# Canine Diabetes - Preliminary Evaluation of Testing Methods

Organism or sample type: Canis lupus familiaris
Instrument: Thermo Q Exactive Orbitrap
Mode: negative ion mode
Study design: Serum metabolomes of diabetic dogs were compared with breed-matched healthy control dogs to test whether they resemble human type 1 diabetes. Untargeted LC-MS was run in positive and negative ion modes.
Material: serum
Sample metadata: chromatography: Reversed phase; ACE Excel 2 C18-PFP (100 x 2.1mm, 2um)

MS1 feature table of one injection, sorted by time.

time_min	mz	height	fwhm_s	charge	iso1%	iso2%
8.53	273.044	2.2e5	3	-	-	-
8.53	170.871	1.9e5	9	-	-	-
8.53	243.033	1.4e5	4	-	-	-
8.53	361.223	1.3e5	5	1	19	-
8.53	172.868	1.2e5	9	-	-	-
8.53	309.101	8.1e4	3	-	-	-
8.53	184.098	8.1e4	3	-	-	-
8.53	157.087	8.1e4	3	-	-	-
8.53	168.836	5.8e4	5	-	-	-
8.53	203.002	4.3e4	5	-	-	-
8.54	212.002	2.1e5	4	1	7	-
8.54	530.279	3.8e4	3	-	-	-
8.56	195.064	4.2e5	3	-	-	-
8.56	89.024	2.8e5	320	-	-	-
8.56	107.050	2.4e5	3	-	-	-
8.56	257.034	1.1e5	3	-	-	-
8.56	219.027	9.1e4	3	-	-	-
8.56	119.947	8.8e4	15	-	-	-
8.56	263.051	6.8e4	3	-	-	-
8.56	197.963	6.7e4	32	-	-	-
8.56	318.102	4.0e4	3	-	-	-
8.56	329.160	3.2e4	5	-	-	-
8.57	175.097	1.7e5	8	1	7	-
8.59	344.893	2.8e5	5	1	9	-
8.60	249.088	3.9e5	3	-	-	-
8.60	232.028	1.8e5	4	-	-	-
8.60	375.111	1.5e5	4	1	16	-
8.60	232.915	1.0e5	86	-	-	-
8.60	166.051	7.4e4	3	-	-	-
8.60	317.124	5.9e4	3	-	-	-
8.60	146.966	5.5e4	30	-	-	-
8.60	283.119	4.9e4	5	-	-	-
8.60	307.095	4.0e4	3	-	-	-
8.63	347.135	1.2e5	3	-	-	-
8.63	277.033	9.5e4	3	-	-	-
8.64	94.925	4.5e4	52	-	-	-
8.66	254.995	9.3e4	4	-	-	-
8.66	344.081	6.0e4	3	-	-	-
8.66	229.108	4.2e4	5	-	-	-
8.66	107.049	3.5e4	4	-	-	-
8.68	166.924	1.9e5	139	-	-	-
8.68	320.117	3.8e4	4	-	-	-
8.68	246.992	3.7e4	5	-	-	-
8.70	317.197	1.0e5	4	-	-	-
8.70	194.082	1.0e5	3	-	-	-
8.70	226.018	7.1e4	5	-	-	-
8.70	145.087	6.5e4	9	-	-	-
8.70	239.997	4.8e4	4	-	-	-
8.70	199.097	3.8e4	9	-	-	-
8.70	241.108	3.5e4	6	-	-	-
8.71	185.082	1.7e5	4	-	-	-
8.71	217.018	7.9e4	4	-	-	-
8.71	193.035	6.2e4	5	-	-	-
8.71	183.030	3.9e4	4	-	-	-
8.71	429.211	3.8e4	6	-	-	-
8.73	147.045	3.6e5	4	-	-	-
8.73	295.013	3.1e5	4	1	14	-
8.73	223.014	2.9e5	4	1	11	30
8.73	217.108	1.9e5	3	-	-	-
8.73	301.030	1.5e5	4	-	-	-
8.73	190.051	1.5e5	3	1	20	-
8.73	119.050	1.3e5	4	-	-	-
8.73	250.033	1.2e5	3	-	-	-
8.73	157.087	9.5e4	10	-	-	-
8.73	172.040	9.5e4	4	1	20	-
8.73	248.096	8.7e4	3	1	18	-
8.73	363.001	7.6e4	4	-	-	-
8.73	183.066	7.0e4	5	-	-	-
8.73	261.134	6.7e4	3	-	-	-
8.73	428.092	6.7e4	3	-	-	-
8.73	192.030	6.2e4	3	-	-	-
8.73	257.103	4.7e4	3	-	-	-
8.73	239.091	4.2e4	3	-	-	-
8.73	146.025	4.0e4	3	-	-	-
8.74	389.067	1.0e5	3	-	-	-
8.74	264.980	5.0e4	3	-	-	-
8.74	284.985	4.0e4	3	-	-	-
8.76	330.980	2.4e5	3	1	11	-
8.76	96.959	2.2e5	5	-	-	-
8.76	258.981	1.8e5	4	1	11	37
8.76	336.997	1.4e5	4	1	12	-
8.76	79.956	1.1e5	4	-	-	-
8.76	286.000	8.1e4	4	-	-	-
8.76	228.994	6.8e4	25	-	-	-
8.76	127.076	6.3e4	6	-	-	-
8.76	425.035	6.1e4	3	-	-	-
8.76	398.968	6.1e4	3	-	-	-
8.76	239.054	5.6e4	6	-	-	-
8.76	481.266	4.4e4	8	-	-	-
8.76	186.113	3.8e4	3	-	-	-
8.76	346.953	3.6e4	4	-	-	-
8.77	530.279	2.8e5	3	1	34	-
8.77	274.070	2.0e5	3	-	-	-
8.77	185.072	5.7e4	4	-	-	-
8.78	227.092	3.5e4	4	-	-	-
8.80	151.040	5.0e5	5	1	7	-
8.80	298.984	2.1e5	4	1	11	-
8.80	360.955	6.2e4	4	-	-	-
8.80	288.955	5.1e4	4	-	-	-
8.80	366.971	4.6e4	5	-	-	-
8.80	154.899	4.4e4	85	-	-	-
8.80	315.974	3.4e4	5	-	-	-
8.81	92.025	8.8e4	16	-	-	-
8.81	361.150	6.6e4	3	-	-	-
8.83	304.914	1.4e5	138	-	-	-
8.83	164.957	1.0e5	139	-	-	-
8.83	246.008	6.9e4	5	-	-	-
8.83	322.133	6.6e4	6	1	21	-
8.83	347.135	5.6e4	6	-	-	-
8.83	305.161	5.1e4	3	-	-	-
8.84	158.979	1.8e5	139	-	-	-
8.84	98.024	7.1e4	15	-	-	-
8.84	192.067	6.2e4	3	-	-	-
8.84	372.901	4.4e4	102	-	-	-
8.84	256.976	3.8e4	5	-	-	-
8.84	156.895	3.5e4	102	-	-	-
8.86	207.012	2.3e5	4	1	11	4
8.87	374.128	2.4e5	4	1	19	-
8.87	203.002	1.2e5	4	-	-	-
8.87	201.113	1.0e5	4	-	-	-
8.87	270.081	5.3e4	4	-	-	-
8.87	259.119	4.8e4	4	-	-	-
8.87	217.018	4.3e4	4	-	-	-
8.87	201.077	3.7e4	4	-	-	-
8.87	195.066	3.3e4	4	-	-	-
8.87	441.176	3.3e4	4	-	-	-
8.88	261.134	3.7e5	3	-	-	-
8.88	159.103	1.5e5	3	-	-	-
8.88	135.045	6.6e4	3	-	-	-
8.88	189.113	6.3e4	3	-	-	-
8.88	217.030	5.9e4	30	-	-	-
8.88	188.035	4.2e4	5	-	-	-
8.88	138.056	4.1e4	3	-	-	-
8.90	153.019	3.9e5	7	1	9	-
8.91	317.161	3.8e4	5	-	-	-
8.93	514.284	1.3e5	4	-	-	-
8.93	289.166	5.6e4	4	-	-	-
8.93	316.948	5.2e4	73	-	-	-
8.93	227.054	3.7e4	4	-	-	-
8.94	159.066	4.3e5	4	1	8	-
8.94	115.076	4.1e5	4	1	8	-
8.94	163.040	1.1e5	4	-	-	-
8.94	291.091	8.7e4	5	-	-	-
8.94	179.035	3.2e4	5	-	-	-
8.96	215.033	1.8e5	31	-	-	-
8.96	245.139	3.4e4	4	-	-	-
8.97	104.954	1.8e5	103	-	-	-
8.97	171.103	7.1e4	3	-	-	-
8.97	189.113	6.7e4	3	-	-	-
8.97	259.119	3.7e4	4	-	-	-
8.99	259.028	2.4e5	3	1	9	-
8.99	170.944	7.3e4	68	-	-	-
8.99	185.082	6.2e4	9	-	-	-
8.99	378.918	4.9e4	73	-	-	-
8.99	238.932	4.4e4	87	-	-	-
8.99	229.108	4.4e4	4	-	-	-
8.99	530.279	4.0e4	6	-	-	-
9.00	543.281	1.3e5	3	-	-	-
9.00	119.947	1.0e5	29	-	-	-
9.00	231.124	8.3e4	4	-	-	-
9.00	197.082	3.8e4	4	-	-	-
9.02	429.211	7.1e4	6	1	22	-
9.02	271.082	3.7e4	4	-	-	-
9.02	216.124	3.3e4	4	-	-	-
9.03	102.957	4.7e5	87	-	-	-
9.05	310.931	1.2e5	87	1	8	-
9.06	176.072	4.5e5	3	1	12	-
9.06	157.087	6.0e4	3	-	-	-
9.06	244.059	5.4e4	3	-	-	-
9.08	199.098	1.1e5	4	1	12	-
9.08	224.093	1.0e5	4	-	-	-
9.08	453.177	6.2e4	4	-	-	-
9.08	317.114	3.6e4	5	-	-	-
9.08	167.071	3.2e4	4	-	-	-
9.09	145.087	2.3e5	5	1	9	-
9.09	248.960	1.7e5	87	1	8	-
9.09	389.145	4.2e4	4	-	-	-
9.12	197.022	6.4e4	32	-	-	-
9.12	186.113	4.2e4	4	-	-	-
9.14	234.096	8.5e4	3	-	-	-
9.14	149.024	6.8e4	19	-	-	-
9.14	305.160	3.2e4	4	-	-	-
9.15	334.133	1.3e5	5	1	9	-
9.15	299.065	4.8e4	3	-	-	-
9.15	174.056	3.7e4	3	-	-	-
9.16	212.002	3.0e5	4	1	8	4
9.16	181.054	2.2e5	4	1	7	5
9.16	333.155	1.7e5	3	-	-	-
9.16	219.114	1.5e5	3	-	-	-
9.16	331.086	3.8e4	5	-	-	-
9.18	164.035	4.4e5	3	1	10	-
9.18	541.265	1.6e5	3	-	-	-
9.18	241.108	1.1e5	3	-	-	-
9.18	232.023	5.1e4	3	-	-	-
9.18	231.124	4.6e4	4	-	-	-
9.18	516.286	4.0e4	3	-	-	-
9.19	313.081	2.6e5	4	-	-	-
9.19	658.326	2.1e5	4	1	36	-
9.19	129.976	1.3e5	31	-	-	-
9.19	319.130	1.3e5	4	-	-	-
